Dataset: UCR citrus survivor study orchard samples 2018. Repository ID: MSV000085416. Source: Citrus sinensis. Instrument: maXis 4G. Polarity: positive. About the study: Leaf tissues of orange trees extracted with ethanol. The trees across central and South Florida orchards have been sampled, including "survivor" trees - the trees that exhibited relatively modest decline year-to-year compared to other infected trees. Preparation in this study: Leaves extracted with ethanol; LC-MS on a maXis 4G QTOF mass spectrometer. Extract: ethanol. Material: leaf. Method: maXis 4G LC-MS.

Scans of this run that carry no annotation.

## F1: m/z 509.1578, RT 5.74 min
395.1110 21
300.0924 31
299.0887 134
283.0917 28
282.0822 179
281.0790 999
269.0787 107
252.0750 92
251.0684 417

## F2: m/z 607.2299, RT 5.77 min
491.1454 45
403.0836 43
381.0996 96
367.1472 37
350.1464 305
349.1421 999
348.0827 44
346.2426 110
345.2328 80
338.1059 44
324.1486 42
323.1471 141
281.0778 62
230.0961 42

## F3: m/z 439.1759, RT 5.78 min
439.1732 999
437.1572 115
411.0721 77
405.1713 80
367.1187 160
325.0645 87
311.0499 81
309.0752 73
285.1086 170
275.1394 70
255.0651 113
253.1230 70
153.0221 68
145.0648 72

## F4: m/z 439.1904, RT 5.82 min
439.1896 999
359.1707 37
358.6663 119
358.1648 399
335.1840 35
317.1801 41
293.0611 33
277.1388 111
228.0555 48
165.0184 77
158.9949 48
156.0370 62
147.0315 29
131.0032 46

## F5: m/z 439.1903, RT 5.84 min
439.1909 658
424.1850 83
423.1828 492
385.1267 241
367.1175 322
359.1685 60
358.6671 207
358.1637 502
229.0860 82
219.0633 125
201.0123 54
177.0067 51
165.0185 999
156.0361 108

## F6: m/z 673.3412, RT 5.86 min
673.3408 999
625.3033 26
511.2887 125
443.1399 24
441.1187 54
412.1075 45
411.1053 37
375.2238 20
365.1087 36
350.1478 48
349.1443 183
345.2456 31
333.2087 22
125.0554 24

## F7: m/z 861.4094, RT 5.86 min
861.4155 999
858.3400 41
858.2789 57
706.1987 40
699.3571 83
537.2991 122
441.1197 94
368.1100 34
365.1052 45
340.1157 45
338.1027 116
310.1069 54
283.0484 43
277.1379 35

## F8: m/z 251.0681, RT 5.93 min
251.0691 999
249.1828 92
247.1405 66
227.0519 42
208.9928 38
195.0599 59
193.1635 50
193.0855 35
177.1982 24
161.9892 66
157.0509 32
151.1078 50
97.0652 39
95.0842 29

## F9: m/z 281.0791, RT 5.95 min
281.0764 999
264.1404 61
260.1512 60
260.0233 55
228.0887 68
214.1342 61
202.0965 66
195.1144 50
179.1766 57
178.0725 65
157.9714 58
123.1354 52
123.0767 54
109.0595 66

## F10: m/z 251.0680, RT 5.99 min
251.0709 999
233.1925 86
226.0660 94
226.0315 183
204.1420 71
195.0651 63
193.0510 89
180.0228 104
169.1221 68
169.0026 109
147.0429 81
125.0201 63
120.0892 84
93.0681 68

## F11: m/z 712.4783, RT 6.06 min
299.2775 161
298.2745 735
281.2677 190
280.2639 999
262.2550 32
250.2526 47
119.0859 29

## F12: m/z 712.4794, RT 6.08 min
710.2209 23
437.1963 63
323.1454 24
299.2772 183
298.2750 836
281.2699 236
280.2640 999
280.0914 27
262.2544 53
251.2572 29
135.0755 28
121.0999 23
119.0855 83
81.0722 25

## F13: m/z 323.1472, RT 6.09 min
323.1479 156
282.0825 24
281.0790 73
271.0797 46
270.0768 999
255.0533 200
227.0592 40

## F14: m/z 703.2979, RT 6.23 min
703.2964 999
701.3640 82
700.3622 280
699.3566 85
685.2822 76
659.2607 97
658.2585 143
657.2538 135
498.1837 95
497.1811 292
483.1654 87
469.1480 73
442.1171 72
441.1169 72

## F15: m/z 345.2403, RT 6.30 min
345.2376 643
343.2480 231
343.1191 276
297.0822 242
259.0844 227
244.1796 212
243.1743 999
199.1619 178
196.0650 193
177.0071 174
175.1471 170
156.0376 227
125.0555 284
81.0310 204

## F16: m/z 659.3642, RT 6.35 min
659.3563 999
656.2753 385
656.1836 749
536.1130 634
480.3129 544
479.2967 559
437.1971 360
429.2636 380
403.1891 475
389.1299 375
335.2551 899
335.1224 375
300.9955 400
261.2211 360

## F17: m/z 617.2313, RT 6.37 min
617.2314 999
391.2109 62
375.0315 111
357.0223 49
335.1898 104
318.1862 78
317.1798 242
300.9866 75
282.9848 109
264.9699 149
246.9582 69
240.9653 61
201.0088 71
164.9875 56

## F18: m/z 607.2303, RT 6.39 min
492.1440 48
386.1062 90
350.1441 241
349.1420 999
346.2399 59
345.2384 95
338.1085 97
315.1915 60
310.1117 65
281.0731 84
273.0639 45
272.0539 108
243.1596 43
81.0318 77

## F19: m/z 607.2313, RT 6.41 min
472.1088 94
350.1490 195
349.1420 999
346.2428 96
339.1151 145
338.1028 543
315.1942 227
310.1090 436
274.0695 83
273.0663 157
272.0558 247
244.0622 139
219.0671 133
203.0336 120

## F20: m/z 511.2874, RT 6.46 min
511.2885 999
299.0902 123
282.0822 120
281.0792 972
274.0841 21
270.0820 22
269.0772 82
259.0790 24
252.0733 66
251.0687 442
203.0544 42

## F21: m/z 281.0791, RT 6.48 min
281.0808 999
279.0759 65
277.1079 71
263.0585 43
259.9940 38
258.1229 62
258.0851 62
203.1789 36
201.0885 36
197.0469 34
179.1723 49
135.0779 47
133.0639 62
122.0757 41

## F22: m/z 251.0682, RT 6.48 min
249.1124 999
234.9939 755
217.2011 609
216.9448 902
197.1197 536
193.0827 487
165.0697 414
133.0991 829
84.9607 975

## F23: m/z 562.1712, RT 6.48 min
562.1714 999
559.2839 80
518.1821 51
340.0983 52
339.1089 77
338.1024 537
324.1205 57
311.1104 59
310.1070 464
294.0808 43
292.0943 41
280.0609 57
268.0608 42
255.0490 41

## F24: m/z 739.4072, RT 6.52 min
739.4094 999
475.1984 114
411.1094 130
324.1176 117
282.0832 134
281.0764 239
269.0776 82
266.2102 141
251.0667 218
238.2166 128
164.1418 82
146.0604 155
137.1293 91
120.0816 175

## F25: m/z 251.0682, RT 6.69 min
249.1534 359
249.1203 718
249.0788 999
244.1131 765
241.0930 468
212.1409 515
195.0641 967
130.9804 468
121.0608 546
120.0396 203
109.0712 421

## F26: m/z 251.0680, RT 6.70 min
251.0692 999
249.0762 52
245.0310 42
244.0341 63
222.9839 79
216.0543 60
209.9127 31
184.1115 58
171.0287 108
156.0337 96
146.1045 75
137.1305 35
111.1144 23
101.0584 67

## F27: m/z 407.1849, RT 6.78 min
407.1882 999
405.1647 295
405.1171 104
352.1246 100
351.1234 450
336.0950 76
323.1375 82
277.1409 93
227.1383 86
219.0658 410
213.1847 71
179.0355 76
177.0504 86
153.0724 70

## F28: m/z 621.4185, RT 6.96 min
621.4186 999
619.2503 28
504.1223 15
391.6755 30
391.1760 28
353.1238 15
352.1189 71
324.1215 75
322.1071 14
310.1024 16
296.1308 20
287.0728 14
286.0680 26
258.0761 14

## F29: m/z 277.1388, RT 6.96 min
277.1374 999
275.0749 105
266.0705 191
261.0310 101
259.1480 83
251.0791 106
233.0455 84
196.1084 96
187.1469 91
184.0757 125
158.0410 78
156.0369 177
140.9854 105
131.0025 143

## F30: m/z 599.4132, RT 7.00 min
599.4102 999
596.2935 178
508.3449 161
507.3493 137
345.2405 530
281.0777 148
233.1530 283
221.1486 178
181.1011 158
173.0965 184
151.0770 165
145.0998 137
107.0868 172
89.0609 163

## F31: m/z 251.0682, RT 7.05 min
251.0682 999
247.0742 81
242.7988 74
230.0927 77
222.0897 120
215.0872 114
205.1982 101
195.0603 61
193.0855 61
168.9355 59
167.1107 57
166.0881 74
123.1172 57
99.0458 74

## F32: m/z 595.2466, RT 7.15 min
595.2489 999
350.1425 120
349.1382 152
337.2298 102
335.1197 111
331.2166 189
313.1995 128
295.1959 99
283.9906 110
282.0745 126
269.2028 169
264.9710 157
240.9691 102
135.1196 104

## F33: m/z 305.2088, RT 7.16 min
305.2079 999
303.1973 165
290.0778 340
281.0799 165
247.2514 123
244.2298 123
243.1055 128
240.0403 133
229.0885 205
140.0119 90
128.0612 100
120.0492 93
109.0978 103
89.0582 103

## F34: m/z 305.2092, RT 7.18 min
305.2091 999
303.1926 141
299.1770 75
291.0838 71
290.0813 352
281.0773 352
272.0714 93
267.0342 108
263.0701 78
259.0983 125
253.0632 63
136.0075 63
133.1060 71
85.1013 66

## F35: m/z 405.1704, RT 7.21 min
405.1741 999
403.2899 226
403.1446 196
385.2808 192
379.0692 192
355.0836 226
351.1150 184
335.1242 401
243.0690 209
231.0726 272
219.0706 501
217.0857 192
174.0707 268
165.0169 268

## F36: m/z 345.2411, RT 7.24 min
345.2429 643
316.1084 165
281.0769 169
271.0304 162
247.1437 162
245.1164 162
244.1753 217
244.1335 180
243.1729 999
229.0842 165
181.9725 176
125.0556 327
115.0355 169
81.0299 323

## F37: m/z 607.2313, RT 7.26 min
565.2396 36
490.7454 23
362.1063 29
350.1451 230
349.1411 999
346.2460 94
345.2389 50
283.1077 32
281.0786 133
259.0963 63
251.0715 31
243.1705 38
229.0852 28
81.0322 42

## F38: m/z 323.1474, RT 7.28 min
323.1463 678
321.2378 114
299.0908 121
295.0823 94
294.0744 221
282.0828 95
281.0789 999
271.1012 86
255.0637 234
241.0519 207
239.0703 80
227.0697 76
211.0751 91
185.0626 94

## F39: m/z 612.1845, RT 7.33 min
612.1840 999
610.1751 35
609.3147 40
571.6886 25
524.2393 33
506.1666 25
361.0905 81
351.1496 65
350.1490 68
312.0829 25
290.0717 29
286.0663 40
272.0534 37
177.1207 28

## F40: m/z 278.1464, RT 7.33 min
278.1446 372
275.0749 351
266.0732 152
265.0539 187
264.2466 155
193.0191 122
185.0520 134
177.1328 119
165.0586 250
156.0348 999
131.0018 268
121.1029 137
95.0870 187
81.0706 149

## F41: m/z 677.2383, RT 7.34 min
351.1443 40
350.1465 48
349.1400 358
341.1202 40
340.1240 266
339.1258 723
325.0923 50
290.0889 39
280.0975 42
259.0949 49
220.0693 153
219.0648 999
201.0544 50
177.0169 60

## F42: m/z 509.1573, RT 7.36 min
507.4396 62
507.3274 61
507.2693 760
313.2736 227
299.0882 265
282.0834 236
281.0783 999
269.0820 92
267.0345 52
253.0296 52
251.0668 464
229.0829 105
195.0033 576
177.0160 82

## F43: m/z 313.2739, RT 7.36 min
313.2765 999
282.0902 81
259.0720 66
257.0793 91
243.0569 123
220.0334 71
215.0351 86
203.1875 66
190.1113 63
181.0966 83
143.0906 76
128.9554 83
113.1322 65
104.1059 63

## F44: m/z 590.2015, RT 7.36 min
590.2041 999
544.1559 92
479.7667 93
465.1628 139
361.2340 123
349.1416 187
345.2416 95
325.1266 157
324.1224 710
310.1059 146
308.0903 108
294.0707 138
268.0587 113
259.0981 131

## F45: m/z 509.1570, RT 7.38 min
507.2694 413
506.8615 112
453.1875 168
410.1238 61
314.2803 74
313.2745 134
299.0892 126
282.0808 223
281.0801 999
269.0815 134
251.0679 617
233.0849 105
195.0049 332
177.0187 107

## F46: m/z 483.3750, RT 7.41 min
483.3750 999
357.3309 24
336.3495 28
335.3450 116
313.3551 15
259.1624 25
229.1114 18
167.0498 23
149.0364 305
109.1293 22
107.1119 15
95.1112 23
93.0934 14
81.0920 22

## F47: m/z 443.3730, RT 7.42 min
427.4180 43
316.2708 61
315.2673 61
298.3375 45
261.2854 146
254.1761 48
243.2722 43
219.1939 68
185.1688 59
184.0947 60
183.0909 999
155.0518 453
137.0932 59
123.1470 59

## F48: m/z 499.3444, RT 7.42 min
499.3435 999
471.3055 221
425.2926 102
335.2786 137
318.2589 87
317.2614 423
259.1658 81
236.2108 517
221.0426 89
219.0502 84
201.0369 166
183.0201 379
165.0050 337
136.9683 101

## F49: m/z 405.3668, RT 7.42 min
405.3669 999
403.2594 130
387.3466 49
387.2211 33
353.2289 128
349.1954 37
335.2187 55
277.1877 32
189.1817 50
183.1261 25
183.0914 52
165.0636 291
155.0517 33
149.1359 25

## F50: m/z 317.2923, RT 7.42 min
317.2903 999
314.1790 94
312.3587 82
308.2626 71
305.2847 71
305.1723 197
259.1618 195
230.1120 133
191.0835 111
181.1678 101
145.1433 73
145.0618 94
135.1167 77
124.1133 75

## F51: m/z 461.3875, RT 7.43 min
459.4497 36
336.3507 206
335.3468 999
261.2904 38
201.1056 53
183.0895 111
155.0521 45
127.0491 60
121.1333 38
109.1292 40
99.0100 34
95.1101 70
93.0945 36
81.0914 60

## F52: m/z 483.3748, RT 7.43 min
483.3759 999
357.3335 23
336.3460 22
335.3464 144
317.2642 16
259.1670 41
229.1449 15
223.0940 28
149.0373 354
121.1329 21
107.1118 17
95.1103 32
81.0906 17
79.0751 16

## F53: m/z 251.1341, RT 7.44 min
251.1333 550
239.0647 281
219.0515 548
201.0376 699
183.0215 644
165.0087 624
154.9846 506
136.9677 999
121.1331 305
118.9519 696
95.1113 375
93.0943 331
81.0916 440
79.0755 280

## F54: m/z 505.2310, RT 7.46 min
505.2299 999
503.3580 569
502.3615 65
459.1844 62
335.2591 60
299.0911 102
282.0794 54
281.0779 456
259.0963 103
251.0650 203
229.0878 89
227.0087 66
170.9797 127
124.9385 85

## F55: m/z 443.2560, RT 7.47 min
441.2573 66
441.1185 92
403.1514 51
289.2536 52
277.2178 53
261.2204 132
243.2015 65
241.1614 73
184.0400 81
183.0423 999
155.0102 470
127.0110 63
109.1023 59
98.9831 101

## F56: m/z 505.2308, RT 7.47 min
505.2289 999
503.3566 691
502.3556 129
386.1129 95
323.2004 73
299.0980 68
281.0771 460
259.0987 193
252.0689 76
251.0680 142
229.0870 83
216.9870 67
198.9740 67
170.9797 205

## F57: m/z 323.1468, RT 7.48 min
323.1472 874
300.0926 62
299.0892 101
297.1131 180
295.0805 86
294.0823 73
283.0894 61
282.0828 104
281.0784 999
271.0950 180
255.0632 144
241.0494 143
239.0687 129
213.0567 121

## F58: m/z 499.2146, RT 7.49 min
499.2159 999
471.1868 177
426.1776 64
336.1930 67
335.1897 208
317.1809 348
259.0963 88
236.1517 109
229.0913 59
218.9936 62
200.9828 122
182.9738 303
164.9637 300
136.9302 114

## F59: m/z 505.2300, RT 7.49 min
505.2316 999
503.3559 739
371.1154 79
323.1897 69
303.1181 54
281.0819 467
263.0311 67
260.0973 73
259.0950 173
251.0705 170
245.0137 114
231.0620 73
170.9794 259
124.9370 108

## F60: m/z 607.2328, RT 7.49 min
538.1713 167
350.1470 195
349.1422 999
341.1573 161
340.1551 566
326.1419 66
324.1218 124
288.0891 102
282.0732 177
272.0888 187
259.0874 56
258.0746 63
256.0616 62
228.0676 55

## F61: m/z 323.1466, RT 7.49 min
323.1440 999
321.2410 95
299.0956 166
297.1125 135
294.0771 129
290.0818 80
285.1152 129
282.0837 144
281.0788 941
272.0669 104
255.0660 104
241.0499 285
239.0690 206
185.0580 87

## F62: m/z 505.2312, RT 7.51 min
505.2281 999
503.3525 353
503.2918 93
459.1964 125
372.1083 89
323.1956 105
281.0809 798
280.1274 105
269.0747 85
260.1015 122
259.0963 584
251.0651 282
229.0877 196
170.9799 332

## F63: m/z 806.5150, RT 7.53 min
806.5137 999
779.5220 37
778.5239 58
672.4121 17
665.4387 65
633.2758 13
631.4484 17
597.3684 14
594.3882 21
552.3561 28
519.3679 13
518.3625 18
411.7563 13
405.2804 24

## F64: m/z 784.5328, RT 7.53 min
784.5345 999
513.3442 83
455.1518 83
445.2832 90
332.1971 103
327.1607 141
301.2279 83
298.2204 92
261.1587 207
233.1667 169
227.1763 243
199.1821 141
185.1304 183
154.1591 88

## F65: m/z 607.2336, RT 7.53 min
607.2408 61
605.2910 103
604.3282 38
491.2035 41
491.1487 44
468.2238 54
445.1995 51
350.1431 258
349.1418 999
345.2458 70
341.1545 58
340.1575 126
281.0738 50
229.0820 45

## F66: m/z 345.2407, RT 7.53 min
345.2453 685
313.0637 180
288.2036 162
274.0454 180
261.1787 317
243.1725 758
242.0374 162
183.0555 188
163.1504 151
155.0079 151
126.0635 170
125.0570 426
81.0716 216
81.0311 999

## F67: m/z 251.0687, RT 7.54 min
251.0660 999
239.0532 215
228.9797 230
219.0716 210
218.9920 345
200.9837 450
195.0663 215
189.0621 250
164.9620 654
154.9457 295
154.1272 210
136.9307 744
121.1043 250
81.0695 275

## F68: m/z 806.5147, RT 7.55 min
806.5140 999
779.5168 30
778.5162 71
719.8792 29
665.4350 35
631.4512 25
595.4144 27
505.2329 34
487.2123 31
483.2576 90
419.1865 42
344.2623 28
327.1640 34
229.0854 44

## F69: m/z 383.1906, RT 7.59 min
381.2136 128
380.0626 112
361.2026 116
361.0490 100
325.2367 110
313.1432 999
304.1501 108
271.0995 248
257.0766 301
229.0834 205
203.0345 260
187.1520 157
177.0167 112
175.1215 208

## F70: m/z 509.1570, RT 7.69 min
507.1788 99
506.3246 49
506.2305 64
453.1887 73
401.1137 56
339.2912 166
299.0921 138
282.0869 144
281.0781 999
265.0830 61
252.0695 71
251.0669 505
249.0748 46
140.0692 57

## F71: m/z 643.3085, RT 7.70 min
615.3112 624
601.2441 614
559.2195 739
544.2620 666
512.2417 697
411.1079 812
390.1358 999
365.1779 729
309.0891 677
283.1827 760
251.1118 624
245.1345 771
229.0932 645
99.0810 666

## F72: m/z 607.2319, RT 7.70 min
605.4385 55
605.3900 41
386.1050 45
351.1461 82
350.1456 283
349.2356 50
349.1405 999
346.2557 33
345.2375 55
308.0851 32
268.1535 30
243.1736 48
229.0847 35
117.0709 32

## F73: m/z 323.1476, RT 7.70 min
323.1458 997
321.2440 54
321.1582 45
299.0871 68
297.1178 80
290.0800 85
283.0921 54
282.0817 235
281.0775 999
272.0210 63
259.0980 93
241.0455 123
239.0702 131
165.0702 51

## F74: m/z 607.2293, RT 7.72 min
605.4341 58
604.2570 36
590.1918 40
375.1085 44
351.1421 73
350.1456 238
349.2334 61
349.1431 999
346.2446 37
346.2255 37
345.2350 70
290.0795 42
282.0788 40
281.0775 117

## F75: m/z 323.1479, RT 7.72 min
323.1459 635
299.0862 123
297.1122 140
294.0710 114
285.1161 131
282.0750 175
281.0784 999
271.0969 123
255.0705 135
241.0463 94
239.0675 219
213.0563 166
183.0811 145
93.0694 93

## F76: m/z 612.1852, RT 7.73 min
612.1847 999
610.2764 74
609.2668 126
590.2055 121
351.1555 74
350.1462 103
349.1404 57
314.0793 43
283.1455 41
281.0886 43
275.2884 38
259.0934 42
229.0899 61
181.0891 73

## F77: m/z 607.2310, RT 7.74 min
605.4297 80
591.2070 33
590.1810 35
381.0995 34
350.1461 286
349.1410 999
347.2489 31
346.2488 47
345.2348 43
308.0920 32
281.0759 40
243.1707 42
229.0856 48
125.0611 28

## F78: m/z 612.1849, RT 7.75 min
612.1882 999
609.2726 225
609.2266 281
539.1672 180
524.2475 164
478.1946 148
406.2004 146
401.0826 159
353.1628 167
351.1478 154
350.1411 241
309.0971 239
307.1696 154
259.1021 273

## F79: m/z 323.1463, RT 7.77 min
323.1461 806
299.0895 110
294.0774 101
290.0718 66
282.0867 91
281.0787 999
271.0940 72
269.0794 72
259.0987 66
255.0668 65
243.0701 72
241.0469 188
211.0728 67
210.0722 65

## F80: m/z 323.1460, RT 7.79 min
323.1492 986
321.2408 86
299.0865 91
285.1106 158
282.0781 163
281.0789 999
271.0933 81
255.0659 181
253.0860 66
241.0448 104
239.0722 149
211.0777 108
203.0408 68
183.0792 67

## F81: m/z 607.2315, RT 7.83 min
605.3911 64
605.2776 42
491.1514 35
386.1122 55
350.1433 332
349.1415 999
346.2386 72
345.2463 48
338.1347 33
282.0795 50
281.0782 107
208.2006 32
85.0268 46
81.0306 53

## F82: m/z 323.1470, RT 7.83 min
323.1489 581
321.1473 75
299.0921 149
297.1073 115
294.0760 67
285.1125 81
282.0854 102
281.0778 999
271.0965 141
256.0757 61
255.0651 115
241.0479 135
239.0744 195
229.0423 62

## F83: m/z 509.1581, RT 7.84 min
507.3244 172
453.1897 135
395.1147 53
393.1859 51
379.1228 52
299.0876 190
282.0824 221
281.0805 999
269.0754 78
265.0814 59
252.0730 147
251.0693 684
177.0168 63
155.0102 57

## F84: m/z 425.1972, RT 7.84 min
425.1931 123
330.1158 32
299.1600 39
287.0747 36
258.1586 177
257.1541 999
255.1370 56
201.0894 171
175.1132 36
159.0425 68
158.0754 45
153.0181 447
131.0906 41
119.0870 47

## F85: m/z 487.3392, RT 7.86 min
487.3378 999
485.7957 48
485.7744 49
485.3540 40
485.2933 46
484.8503 32
472.3759 30
260.1000 85
259.0998 281
229.0844 44
229.0494 53
205.0493 46
167.1082 31
134.0920 32

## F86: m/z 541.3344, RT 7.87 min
541.3350 999
539.3334 23
539.2759 13
498.5038 17
311.1370 12
300.0950 16
299.0941 52
283.0893 15
282.0828 63
281.0790 457
272.0576 27
252.1775 17
244.0606 22
203.0551 17

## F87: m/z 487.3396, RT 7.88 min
487.3373 999
485.3590 84
484.2673 100
445.3326 74
311.1284 80
260.1000 79
259.1015 745
250.0820 70
229.0900 91
229.0499 126
217.0892 97
201.1599 84
199.0792 62
97.0997 62

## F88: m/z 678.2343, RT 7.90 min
678.2397 312
676.2203 296
481.1527 124
391.1543 128
350.1396 175
349.1414 999
339.1160 126
338.1075 233
310.1071 137
273.0565 339
272.0536 158
244.0597 162
219.0670 247
203.0363 132

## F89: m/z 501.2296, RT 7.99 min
501.2335 999
483.2144 98
474.2093 80
473.1950 278
337.2050 231
319.1944 165
259.0985 107
218.9949 116
200.9857 105
182.9724 262
164.9621 353
154.9434 87
136.9315 102
118.9223 102

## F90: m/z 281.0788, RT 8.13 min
281.0807 999
278.1747 41
268.1048 45
258.0824 41
242.1660 46
218.0348 41
212.2032 44
195.1368 37
192.9297 66
131.0481 45
104.8813 42
97.0992 68
85.0640 50
81.0706 64

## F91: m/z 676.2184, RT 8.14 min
676.2192 999
405.1516 74
404.1497 248
389.1226 61
377.1609 58
376.1549 301
349.1459 292
347.2714 191
346.2748 320
338.1048 209
310.1095 111
244.0648 53
219.0635 75
203.0320 55
